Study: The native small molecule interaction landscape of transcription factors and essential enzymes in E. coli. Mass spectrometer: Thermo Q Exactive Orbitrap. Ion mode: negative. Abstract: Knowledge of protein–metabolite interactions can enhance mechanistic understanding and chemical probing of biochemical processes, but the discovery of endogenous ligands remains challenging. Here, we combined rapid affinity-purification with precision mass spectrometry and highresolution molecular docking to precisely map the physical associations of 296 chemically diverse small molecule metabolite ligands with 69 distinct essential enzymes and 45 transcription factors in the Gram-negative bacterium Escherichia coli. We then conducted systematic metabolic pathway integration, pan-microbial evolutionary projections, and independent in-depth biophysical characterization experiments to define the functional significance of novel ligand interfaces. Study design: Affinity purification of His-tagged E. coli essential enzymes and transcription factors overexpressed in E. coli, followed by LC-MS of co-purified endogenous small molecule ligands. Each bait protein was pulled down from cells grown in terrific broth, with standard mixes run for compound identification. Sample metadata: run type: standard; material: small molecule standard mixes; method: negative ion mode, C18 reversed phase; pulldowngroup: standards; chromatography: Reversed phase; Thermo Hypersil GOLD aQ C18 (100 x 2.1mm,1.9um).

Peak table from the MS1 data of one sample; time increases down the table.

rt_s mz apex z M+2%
412 896.732 7.0e4 - -
412 371.172 6.0e4 - -
412 792.789 5.8e4 - -
412 292.938 5.0e4 - -
413 590.842 7.3e4 - -
413 878.756 6.8e4 - -
413 299.186 6.2e4 - -
413 850.744 6.0e4 - -
413 266.925 5.7e4 - -
413 283.155 5.6e4 - -
413 473.279 5.5e4 - -
413 277.967 5.4e4 - -
413 441.126 5.4e4 - -
413 523.472 9.6e4 - -
413 586.815 9.0e4 - -
413 476.859 8.2e4 - -
413 864.718 7.9e4 - -
413 794.788 7.0e4 - -
413 232.914 6.5e4 - -
414 355.285 9.5e4 - -
414 264.935 6.1e4 - -
414 479.322 5.9e4 - -
415 282.901 8.1e4 - -
415 537.451 7.2e4 - -
415 224.974 6.3e4 - -
416 467.447 9.3e4 - -
416 383.353 7.1e4 - -
416 648.849 5.9e4 - -
417 552.470 7.1e4 - -
418 521.456 9.4e4 - -
418 407.292 8.7e4 - -
419 451.415 9.8e4 - -
419 331.284 8.5e4 - -
419 433.316 6.1e4 - -
419 463.415 5.6e4 - -
419 210.958 5.4e4 - -
420 597.187 1.0e5 - -
420 737.135 1.0e5 - -
420 725.147 9.6e4 - -
420 572.848 7.5e4 - -
420 565.482 6.6e4 - -
420 341.233 5.9e4 - -
420 227.092 5.1e4 - -
421 393.267 9.5e4 - -
421 645.142 9.3e4 - -
421 821.088 9.3e4 - -
421 431.193 9.1e4 - -
421 591.199 9.1e4 - -
421 787.116 9.0e4 - -
421 549.196 8.7e4 - -
421 643.180 8.0e4 - -
421 607.177 7.3e4 - -
421 416.324 6.8e4 - -
421 365.264 5.8e4 - -
422 200.095 1.1e5 - -
422 435.296 1.1e5 - -
422 511.293 1.0e5 - -
422 871.082 1.0e5 - -
422 329.314 9.6e4 - -
422 727.145 9.4e4 - -
422 533.151 8.5e4 - -
422 326.936 7.8e4 - -
422 691.129 7.6e4 - -
422 279.163 7.1e4 - -
422 641.181 6.8e4 - -
422 301.165 6.4e4 - -
422 308.962 6.3e4 - -
422 317.123 5.2e4 - -
423 759.119 1.0e5 - -
423 441.262 1.0e5 - -
423 313.238 6.7e4 - -
424 467.229 1.0e5 - -
424 453.288 7.9e4 - -
424 227.164 7.3e4 - -
425 864.720 9.8e4 - -
425 543.283 9.7e4 - -
425 482.304 7.4e4 - -
425 174.893 6.4e4 - -
425 479.322 6.0e4 - -
425 429.212 6.0e4 - -
426 497.278 1.0e5 - -
426 467.410 1.0e5 - -
426 536.475 8.2e4 - -
426 810.767 6.6e4 - -
426 765.777 6.1e4 - -
427 325.940 7.7e4 - -
427 443.228 7.0e4 - -
428 609.509 9.2e4 - -
428 537.488 7.6e4 - -
428 830.761 6.9e4 - -
428 896.733 6.5e4 - -
429 876.753 6.4e4 - -
430 553.483 7.1e4 - -
430 299.186 6.7e4 - -
431 228.204 5.0e4 - -
432 367.951 6.9e4 - -
432 374.188 6.7e4 - -
432 391.901 6.3e4 - -
432 413.345 5.7e4 - -
432 298.247 5.2e4 - -
432 481.426 1.1e5 - -
432 492.856 1.0e5 - -
432 467.312 8.0e4 - -
432 311.222 7.3e4 - -
432 878.753 5.7e4 - -
432 243.946 5.7e4 - -
432 308.926 5.2e4 - -
432 269.175 5.1e4 - -
433 523.275 5.7e4 - -
434 499.285 9.6e4 - -
434 565.520 8.0e4 - -
434 371.171 6.8e4 - -
434 278.923 6.1e4 - -
435 894.735 6.7e4 - -
435 433.316 6.2e4 - -
435 469.425 5.5e4 - -
435 375.165 4.7e4 - -
436 457.276 8.4e4 - -
436 524.845 7.1e4 - -
437 409.368 6.9e4 - -
437 590.788 5.4e4 - -
438 525.309 8.6e4 - -
438 579.499 6.3e4 - -
438 252.945 5.8e4 - -
438 362.872 4.6e4 - -
439 509.493 9.9e4 - -
439 311.259 6.1e4 - -
440 571.850 5.6e4 - -
441 484.835 6.0e4 - -
441 168.962 5.4e4 - -
441 343.140 4.8e4 - -
441 266.151 4.8e4 - -
443 590.844 6.3e4 - -
444 563.503 7.9e4 - -
444 443.228 6.9e4 - -
444 533.875 6.7e4 - -
444 495.442 6.6e4 - -
445 446.869 6.7e4 - -
445 652.794 5.9e4 - -
445 368.946 5.6e4 - -
445 325.238 5.2e4 - -
446 539.325 7.0e4 - -
446 217.107 5.9e4 - -
446 582.518 4.9e4 - -
447 493.462 9.5e4 - -
448 523.509 9.6e4 - -
448 662.833 6.8e4 - -
448 285.134 6.0e4 - -
448 308.926 5.5e4 - -
448 309.174 5.3e4 - -
448 201.112 5.0e4 - -
448 331.140 4.9e4 - -
449 174.894 5.8e4 - -
450 255.123 7.5e4 - -
450 579.536 5.9e4 - -
451 794.787 6.0e4 - -
452 401.218 6.0e4 - -
452 168.962 5.8e4 - -
452 816.784 5.8e4 - -
452 341.232 5.7e4 - -
452 242.176 5.5e4 - -
453 357.925 6.3e4 - -
453 276.970 5.6e4 - -
454 282.901 7.1e4 - -
454 509.457 7.0e4 - -
454 571.850 7.0e4 - -
454 459.223 6.0e4 - -
454 175.016 5.6e4 - -
456 336.956 9.2e4 - -
456 315.181 6.4e4 - -
456 375.166 5.6e4 - -
456 201.076 5.2e4 - -
456 810.767 4.9e4 - -
457 266.151 6.4e4 - -
457 301.128 5.1e4 - -
458 427.173 6.6e4 - -
458 551.306 6.4e4 - -
458 420.909 1.1e5 - -
458 211.133 8.0e4 - -
458 223.976 6.2e4 - -
458 285.134 6.0e4 - -
458 536.815 5.6e4 - -
459 523.472 7.5e4 - -
459 333.192 6.3e4 - -
459 422.907 6.0e4 - -
459 207.138 5.0e4 - -
460 411.347 1.1e5 - -
460 420.922 1.0e5 - -
460 362.898 7.1e4 - -
460 633.820 6.9e4 - -
460 720.783 6.8e4 - -
460 528.873 5.4e4 - -
460 227.092 5.3e4 - -
461 799.548 7.4e4 - -
461 308.926 6.1e4 - -
461 176.983 4.8e4 - -
462 250.063 6.7e4 - -
462 620.836 5.3e4 - -
463 392.926 6.8e4 - -
463 491.286 6.6e4 - -
463 519.280 5.9e4 - -
463 278.923 5.7e4 - -
463 456.857 5.5e4 - -
464 230.967 6.4e4 - -
464 902.752 6.2e4 - -
464 607.566 6.1e4 - -
465 329.305 1.1e5 - -
465 397.107 7.9e4 - -
466 623.561 9.3e4 - -
466 551.540 5.8e4 - -
466 489.882 5.1e4 - -
467 326.314 8.9e4 - -
467 535.509 7.3e4 - -
467 240.949 5.5e4 - -
467 467.205 5.2e4 - -
468 786.770 7.0e4 - -
468 429.213 6.0e4 - -
468 576.828 5.2e4 - -
468 589.827 5.2e4 - -
468 430.860 5.0e4 - -
469 477.234 9.0e4 - -
469 241.144 7.5e4 - -
469 283.191 6.6e4 - -
469 301.166 6.3e4 - -
469 719.784 6.1e4 - -
469 269.175 5.2e4 - -
470 841.576 6.5e4 - -
470 266.925 6.1e4 - -
470 911.614 6.0e4 - -
470 229.107 5.9e4 - -
470 594.163 5.2e4 - -
470 380.877 5.0e4 - -
470 349.187 4.7e4 - -
471 619.566 8.5e4 - -
471 523.330 7.5e4 - -
471 605.551 6.0e4 - -
471 357.156 5.4e4 - -
471 409.163 5.4e4 - -
471 383.280 4.6e4 - -
472 343.139 5.8e4 - -
472 620.835 5.4e4 - -
472 551.307 5.1e4 - -
472 327.145 4.8e4 - -
473 878.755 6.1e4 - -
473 323.220 5.6e4 - -
473 414.224 5.5e4 - -
474 394.102 1.1e5 - -
474 453.394 6.9e4 - -
474 772.791 6.0e4 - -
475 312.904 5.4e4 - -
475 796.730 5.1e4 - -
476 677.433 1.0e5 - -
476 505.875 9.8e4 - -
476 565.556 6.1e4 - -
476 301.129 5.9e4 - -
476 964.718 5.8e4 - -
476 765.776 5.4e4 - -
477 753.568 7.0e4 - -
477 662.833 6.1e4 - -
478 832.763 8.4e4 - -
479 677.608 7.4e4 - -
479 582.856 6.0e4 - -
479 398.247 5.7e4 - -
480 634.832 1.1e5 - -
480 902.752 8.3e4 - -
480 489.882 6.5e4 - -
480 493.265 5.7e4 - -
480 313.238 5.4e4 - -
480 339.955 5.2e4 - -
480 656.867 4.9e4 - -
480 216.936 4.8e4 - -
481 446.905 5.2e4 - -
482 843.560 8.1e4 - -
482 341.233 6.7e4 - -
482 317.124 6.6e4 - -
482 592.836 6.5e4 - -
482 223.976 6.1e4 - -
482 490.858 5.5e4 - -
483 371.171 6.5e4 - -
484 572.864 8.9e4 - -
484 809.584 7.2e4 - -
484 878.754 6.5e4 - -
484 355.176 6.4e4 - -
484 453.235 5.9e4 - -
484 419.229 5.2e4 - -
485 299.186 7.6e4 - -
486 319.097 5.7e4 - -
487 316.911 8.0e4 - -
487 964.720 6.8e4 - -
487 633.820 6.6e4 - -
487 175.016 5.9e4 - -
487 383.280 5.3e4 - -
488 551.307 5.9e4 - -
488 259.155 5.8e4 - -
488 357.156 5.7e4 - -
488 447.260 4.9e4 - -
489 233.154 7.0e4 - -
489 375.166 6.1e4 - -
490 253.217 6.6e4 - -
490 443.228 6.4e4 - -
490 892.730 6.3e4 - -
490 227.092 5.7e4 - -
490 589.827 5.6e4 - -
490 555.871 5.2e4 - -
491 308.962 9.2e4 - -
491 381.112 5.4e4 - -
492 526.871 8.7e4 - -
492 632.871 6.6e4 - -
492 289.129 6.3e4 - -
493 665.608 7.8e4 - -
494 507.280 8.6e4 - -
495 224.974 9.4e4 - -
495 622.856 7.1e4 - -
495 463.219 7.0e4 - -
495 430.860 6.7e4 - -
495 620.834 5.7e4 - -
496 439.379 1.0e5 - -
496 715.590 9.7e4 - -
496 343.176 7.4e4 - -
496 298.247 6.6e4 - -
496 341.160 6.1e4 - -
496 201.076 6.1e4 - -
496 362.941 6.1e4 - -
496 753.569 5.2e4 - -
497 275.150 8.2e4 - -
497 257.102 8.1e4 - -
497 217.107 6.9e4 - -
497 168.962 6.6e4 - -
497 331.140 6.5e4 - -
497 227.966 6.0e4 - -
497 223.976 5.6e4 - -
498 225.112 8.6e4 - -
498 278.147 7.5e4 - -
498 323.186 6.7e4 - -
498 401.181 6.7e4 - -
498 772.791 6.7e4 - -
498 287.113 6.3e4 - -
498 341.232 6.1e4 - -
498 590.842 6.0e4 - -
498 433.208 5.9e4 - -
498 589.824 5.7e4 - -
499 401.218 6.3e4 - -
500 446.869 6.4e4 - -
501 239.128 6.6e4 - -
502 467.323 1.0e5 - -
502 843.559 9.0e4 1 -
502 521.260 7.2e4 - -
502 651.795 7.2e4 - -
502 793.567 6.1e4 - -
503 841.575 8.3e4 - -
503 339.955 5.9e4 - -
503 430.860 5.7e4 - -
503 313.238 5.6e4 - -
503 517.264 4.9e4 - -
504 232.914 9.7e4 - -
504 375.202 9.3e4 - -
504 389.218 8.4e4 - -
504 604.823 6.9e4 - -
504 492.898 6.1e4 - -
505 473.278 7.6e4 - -
505 216.936 6.7e4 - -
505 661.613 6.6e4 - -
505 266.151 6.3e4 - -
505 814.785 5.9e4 - -
506 301.165 6.3e4 - -
506 610.875 6.3e4 - -
506 278.147 5.6e4 - -
507 802.747 7.9e4 - -
507 435.296 6.9e4 - -
507 491.286 5.6e4 - -
508 333.192 7.2e4 - -
508 555.870 6.6e4 - -
508 563.307 5.8e4 - -
509 590.825 5.9e4 - -
510 437.436 9.6e4 - -
510 397.107 9.5e4 - -
510 964.720 7.7e4 - -
510 567.846 7.1e4 - -
510 269.175 5.8e4 - -
510 836.617 5.8e4 - -
510 730.820 5.3e4 - -
511 319.097 5.8e4 - -
511 289.949 5.8e4 - -
512 349.186 6.8e4 - -
512 227.966 6.1e4 - -
512 592.835 6.1e4 - -
512 285.134 6.1e4 - -
513 283.191 7.9e4 - -
513 452.455 7.7e4 - -
513 446.869 7.2e4 - -
513 547.312 6.9e4 - -
513 880.756 6.6e4 - -
513 217.107 6.6e4 - -
513 429.212 6.6e4 - -
513 240.949 5.8e4 - -
515 375.166 6.4e4 - -
515 533.876 6.0e4 - -
516 591.462 9.7e4 - -
516 902.751 9.2e4 - -
516 422.907 7.1e4 - -
